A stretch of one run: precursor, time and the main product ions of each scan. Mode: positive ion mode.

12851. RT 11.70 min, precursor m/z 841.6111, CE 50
top, over 50%: 110.071
high, 20 to 50%: 298.257,234.442,199.300,143.338,120.081

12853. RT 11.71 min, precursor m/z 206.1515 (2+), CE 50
top, over 50%: 206.152
high, 20 to 50%: 84.081,58.065
mid, 5 to 20%: 241.154,184.157,70.065,60.081
low, up to 5%: 284.197,240.205,240.170,197.146,195.149,189.158,184.658,183.623,183.149,144.138,143.154,138.091,130.087,128.107,98.097,85.084,81.034,72.081,67.054,59.073,56.049

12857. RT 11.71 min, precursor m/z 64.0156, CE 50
top, over 50%: 60.281,58.123,54.383,54.377,54.290,52.936,50.624,49.904,49.570,48.972,46.991,45.293,44.836,44.126,43.134,43.074,42.780,42.186,41.605,40.764

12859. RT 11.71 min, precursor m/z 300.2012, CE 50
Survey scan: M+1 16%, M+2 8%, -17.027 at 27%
top, over 50%: 259.723,176.791,119.080,73.085

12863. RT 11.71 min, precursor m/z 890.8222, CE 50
top, over 50%: 475.214

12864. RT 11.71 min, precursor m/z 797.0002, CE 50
top, over 50%: 120.081,110.071
high, 20 to 50%: 552.982,125.920,86.097

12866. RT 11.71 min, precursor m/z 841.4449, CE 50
top, over 50%: 709.791,647.787,492.672,464.241

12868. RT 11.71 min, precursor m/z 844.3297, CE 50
top, over 50%: 702.873,610.886,487.239,449.509,110.072,99.000

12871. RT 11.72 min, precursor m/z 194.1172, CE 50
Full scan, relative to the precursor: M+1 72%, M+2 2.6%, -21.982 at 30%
top, over 50%: 194.118,135.044
high, 20 to 50%: 58.065
mid, 5 to 20%: 107.049,72.000

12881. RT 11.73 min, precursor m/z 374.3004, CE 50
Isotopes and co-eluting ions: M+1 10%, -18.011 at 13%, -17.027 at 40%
top, over 50%: 232.003,142.508,84.138,71.020,70.381,68.361,51.182

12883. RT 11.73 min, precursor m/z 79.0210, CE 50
top, over 50%: 79.021
high, 20 to 50%: 63.998

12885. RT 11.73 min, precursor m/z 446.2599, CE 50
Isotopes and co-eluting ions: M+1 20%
top, over 50%: 70.065
high, 20 to 50%: 435.839,388.197,130.085

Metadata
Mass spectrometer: Thermo Orbitrap Exploris 240
Run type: pooled QC
Run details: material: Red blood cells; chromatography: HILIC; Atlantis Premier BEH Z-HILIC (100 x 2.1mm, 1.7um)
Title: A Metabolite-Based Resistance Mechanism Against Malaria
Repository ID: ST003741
